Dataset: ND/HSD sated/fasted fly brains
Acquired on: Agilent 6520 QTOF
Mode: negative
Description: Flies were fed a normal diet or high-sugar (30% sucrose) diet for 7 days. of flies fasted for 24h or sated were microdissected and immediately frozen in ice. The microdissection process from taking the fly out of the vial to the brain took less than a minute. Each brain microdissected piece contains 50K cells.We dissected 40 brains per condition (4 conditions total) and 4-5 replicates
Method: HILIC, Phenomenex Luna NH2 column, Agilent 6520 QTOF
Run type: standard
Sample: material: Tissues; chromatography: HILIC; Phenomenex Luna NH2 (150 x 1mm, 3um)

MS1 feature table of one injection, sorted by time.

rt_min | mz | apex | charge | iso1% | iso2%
20.13 | 330.900 | 5.6e2 | - | - | -
20.15 | 536.807 | 6.3e2 | - | - | -
20.17 | 132.936 | 1.4e3 | - | - | -
20.17 | 398.864 | 9.8e2 | - | - | -
20.17 | 372.860 | 6.5e2 | - | - | -
20.17 | 306.075 | 5.4e2 | - | - | -
20.18 | 186.998 | 1.4e3 | - | - | -
20.18 | 150.936 | 1.2e3 | - | - | -
20.18 | 173.076 | 7.3e2 | - | - | -
20.18 | 171.139 | 6.5e2 | - | - | -
20.18 | 260.919 | 5.7e2 | - | - | -
20.20 | 398.861 | 1.2e3 | - | - | -
20.20 | 192.902 | 1.2e3 | - | - | -
20.20 | 176.045 | 7.8e2 | - | - | -
20.20 | 252.924 | 7.7e2 | - | - | -
20.20 | 59.015 | 6.2e2 | - | - | -
20.20 | 500.839 | 5.8e2 | - | - | -
20.23 | 208.932 | 6.3e2 | - | - | -
20.25 | 229.010 | 8.0e2 | - | - | -
20.27 | 312.895 | 1.5e3 | - | - | -
20.27 | 286.911 | 1.1e3 | - | - | -
20.27 | 416.961 | 8.4e2 | - | - | -
20.27 | 439.873 | 6.3e2 | - | - | -
20.28 | 293.892 | 1.2e3 | - | - | -
20.28 | 214.914 | 8.0e2 | - | - | -
20.28 | 208.069 | 5.6e2 | - | - | -
20.30 | 311.903 | 5.8e2 | - | - | -
20.32 | 270.886 | 1.3e3 | - | - | -
20.35 | 98.952 | 8.4e2 | - | - | -
20.35 | 494.939 | 6.8e2 | - | - | -
20.35 | 415.873 | 6.2e2 | - | - | -
20.36 | 351.859 | 9.7e2 | - | - | -
20.36 | 181.012 | 8.4e2 | - | - | -
20.36 | 506.811 | 6.4e2 | - | - | -
20.38 | 286.916 | 1.1e3 | - | - | -
20.38 | 248.975 | 8.8e2 | - | - | -
20.38 | 380.905 | 7.2e2 | - | - | -
20.38 | 137.023 | 7.1e2 | - | - | -
20.40 | 195.906 | 1.5e3 | - | - | -
20.40 | 233.043 | 5.8e2 | - | - | -
20.41 | 353.855 | 5.7e2 | - | - | -
20.43 | 255.234 | 9.9e2 | - | - | -
20.43 | 1030.011 | 7.5e2 | - | - | -
20.45 | 255.231 | 7.2e2 | - | - | -
20.45 | 358.879 | 6.8e2 | - | - | -
20.46 | 346.053 | 1.2e3 | - | - | -
20.50 | 311.901 | 6.4e2 | - | - | -
20.50 | 413.867 | 6.1e2 | - | - | -
20.52 | 880.026 | 1.1e3 | - | - | -
20.52 | 956.982 | 7.7e2 | - | - | -
20.52 | 536.803 | 7.6e2 | 1 | 42 | -
20.53 | 578.814 | 1.0e3 | 1 | 47 | -
20.57 | 621.974 | 8.8e2 | - | - | -
20.57 | 208.069 | 6.0e2 | - | - | -
20.57 | 416.270 | 5.6e2 | - | - | -
20.58 | 577.969 | 1.2e3 | - | - | -
20.58 | 195.908 | 6.5e2 | - | - | -
20.58 | 208.066 | 6.2e2 | - | - | -
20.60 | 747.088 | 1.1e3 | - | - | -
20.60 | 655.950 | 1.0e3 | 1 | 57 | -
20.60 | 466.025 | 9.9e2 | - | - | -
20.61 | 544.001 | 1.4e3 | - | - | -
20.61 | 613.994 | 1.2e3 | - | - | -
20.61 | 330.903 | 9.2e2 | - | - | -
20.61 | 150.043 | 9.1e2 | - | - | -
20.61 | 229.014 | 8.0e2 | - | - | -
20.61 | 751.937 | 8.0e2 | - | - | -
20.61 | 354.858 | 6.5e2 | - | - | -
20.63 | 603.966 | 9.1e2 | - | - | -
20.63 | 259.022 | 8.0e2 | - | - | -
20.63 | 390.866 | 7.4e2 | - | - | -
20.63 | 406.015 | 7.0e2 | - | - | -
20.63 | 248.971 | 6.8e2 | - | - | -
20.63 | 141.017 | 6.8e2 | - | - | -
20.63 | 763.064 | 6.5e2 | - | - | -
20.65 | 270.886 | 1.3e3 | - | - | -
20.65 | 150.938 | 1.1e3 | - | - | -
20.65 | 176.925 | 1.0e3 | - | - | -
20.65 | 380.907 | 8.5e2 | - | - | -
20.65 | 289.033 | 7.0e2 | - | - | -
20.65 | 210.996 | 6.9e2 | - | - | -
20.65 | 212.913 | 6.3e2 | - | - | -
20.65 | 133.014 | 6.1e2 | - | - | -
20.65 | 519.851 | 5.5e2 | - | - | -
20.66 | 346.056 | 1.1e3 | - | - | -
20.68 | 312.897 | 1.3e3 | - | - | -
20.68 | 435.084 | 7.2e2 | - | - | -
20.68 | 283.263 | 5.7e2 | - | - | -
20.70 | 176.047 | 6.0e2 | - | - | -
20.70 | 520.844 | 5.6e2 | - | - | -
20.71 | 252.924 | 7.5e2 | - | - | -
20.73 | 558.063 | 6.8e2 | - | - | -
20.73 | 114.930 | 6.2e2 | - | - | -
20.75 | 533.808 | 9.4e2 | - | - | -
20.76 | 477.839 | 6.3e2 | - | - | -
20.78 | 260.919 | 8.2e2 | - | - | -
20.78 | 416.965 | 5.9e2 | - | - | -
20.78 | 233.044 | 5.6e2 | - | - | -
20.80 | 134.973 | 7.4e2 | - | - | -
20.80 | 259.018 | 6.7e2 | - | - | -
20.83 | 306.075 | 5.9e2 | - | - | -
20.85 | 354.853 | 7.3e2 | - | - | -
20.85 | 374.858 | 6.1e2 | - | - | -
20.86 | 212.912 | 9.0e2 | - | - | -
20.86 | 517.847 | 8.3e2 | - | - | -
20.86 | 455.831 | 6.7e2 | - | - | -
20.86 | 384.028 | 6.2e2 | - | - | -
20.88 | 956.971 | 8.9e2 | - | - | -
20.88 | 353.854 | 6.8e2 | - | - | -
20.88 | 273.882 | 5.6e2 | - | - | -
20.88 | 501.839 | 5.4e2 | - | - | -
20.90 | 380.901 | 8.0e2 | - | - | -
20.90 | 416.959 | 7.9e2 | - | - | -
20.90 | 580.812 | 6.5e2 | - | - | -
20.90 | 171.137 | 6.2e2 | - | - | -
20.90 | 983.998 | 5.7e2 | - | - | -
20.91 | 252.920 | 6.0e2 | - | - | -
20.91 | 413.877 | 5.8e2 | - | - | -
20.93 | 167.023 | 1.2e3 | - | - | -
20.93 | 150.935 | 1.1e3 | - | - | -
20.93 | 248.974 | 9.8e2 | - | - | -
20.93 | 259.021 | 9.5e2 | - | - | -
20.93 | 415.872 | 8.2e2 | - | - | -
20.95 | 98.953 | 9.9e2 | - | - | -
20.95 | 181.014 | 9.6e2 | - | - | -
20.95 | 442.869 | 6.7e2 | - | - | -
20.95 | 638.788 | 6.0e2 | - | - | -
20.95 | 537.805 | 5.6e2 | - | - | -
20.96 | 358.880 | 8.7e2 | - | - | -
20.96 | 612.783 | 7.5e2 | - | - | -
20.96 | 630.799 | 5.9e2 | - | - | -
20.96 | 416.867 | 5.6e2 | - | - | -
20.98 | 364.887 | 8.8e2 | - | - | -
20.98 | 254.956 | 7.2e2 | - | - | -
21.00 | 318.888 | 1.1e3 | - | - | -
21.00 | 137.023 | 9.7e2 | - | - | -
21.00 | 354.859 | 8.5e2 | - | - | -
21.00 | 364.982 | 5.9e2 | - | - | -
21.01 | 252.926 | 8.8e2 | - | - | -
21.03 | 432.828 | 6.6e2 | - | - | -
21.03 | 174.060 | 5.9e2 | - | - | -
21.03 | 551.815 | 5.7e2 | - | - | -
21.05 | 372.864 | 1.2e3 | 1 | 29 | -
21.05 | 346.059 | 6.8e2 | - | - | -
21.06 | 364.890 | 1.1e3 | - | - | -
21.06 | 260.920 | 9.3e2 | - | - | -
21.08 | 494.941 | 9.1e2 | - | - | -
21.10 | 254.905 | 1.1e3 | - | - | -
21.10 | 329.031 | 8.1e2 | - | - | -
21.11 | 533.812 | 1.1e3 | - | - | -
21.11 | 167.025 | 1.0e3 | - | - | -
21.11 | 612.784 | 8.0e2 | - | - | -
21.11 | 270.935 | 7.2e2 | - | - | -
21.11 | 176.979 | 7.1e2 | - | - | -
21.11 | 143.107 | 7.0e2 | - | - | -
21.11 | 253.021 | 6.8e2 | - | - | -
21.13 | 311.902 | 1.1e3 | - | - | -
21.13 | 152.932 | 1.1e3 | - | - | -
21.13 | 441.873 | 8.3e2 | - | - | -
21.13 | 596.799 | 6.4e2 | - | - | -
21.13 | 399.866 | 6.1e2 | - | - | -
21.15 | 260.917 | 1.0e3 | - | - | -
21.15 | 196.903 | 1.0e3 | - | - | -
21.15 | 254.909 | 8.7e2 | - | - | -
21.15 | 374.854 | 6.7e2 | - | - | -
21.15 | 550.771 | 5.8e2 | - | - | -
21.15 | 399.858 | 5.8e2 | - | - | -
21.15 | 432.832 | 5.7e2 | - | - | -
21.16 | 517.854 | 1.2e3 | - | - | -
21.16 | 416.958 | 9.3e2 | - | - | -
21.16 | 141.017 | 8.3e2 | - | - | -
21.16 | 208.068 | 7.3e2 | - | - | -
21.16 | 289.036 | 5.5e2 | - | - | -
21.18 | 157.123 | 1.4e3 | - | - | -
21.18 | 134.972 | 1.1e3 | - | - | -
21.18 | 595.782 | 6.8e2 | - | - | -
21.18 | 416.266 | 5.7e2 | - | - | -
21.20 | 186.979 | 1.1e3 | - | - | -
21.20 | 477.840 | 9.6e2 | - | - | -
21.20 | 325.010 | 5.7e2 | - | - | -
21.21 | 255.233 | 9.9e2 | - | - | -
21.21 | 442.869 | 6.8e2 | - | - | -
21.21 | 520.843 | 6.2e2 | - | - | -
21.23 | 138.937 | 1.3e3 | - | - | -
21.23 | 59.015 | 6.7e2 | - | - | -
21.23 | 655.786 | 5.8e2 | - | - | -
21.23 | 275.881 | 5.5e2 | - | - | -
21.25 | 490.799 | 1.0e3 | - | - | -
21.25 | 318.891 | 1.0e3 | - | - | -
21.25 | 657.786 | 6.7e2 | - | - | -
21.25 | 233.040 | 6.2e2 | - | - | -
21.25 | 379.910 | 5.6e2 | - | - | -
21.25 | 120.039 | 5.5e2 | - | - | -
21.26 | 552.817 | 1.4e3 | - | - | -
21.26 | 594.777 | 1.2e3 | - | - | -
21.26 | 212.916 | 5.9e2 | - | - | -
21.30 | 415.874 | 1.1e3 | - | - | -
21.30 | 133.015 | 1.0e3 | - | - | -
21.30 | 167.023 | 8.0e2 | - | - | -
21.31 | 458.830 | 1.2e3 | - | - | -
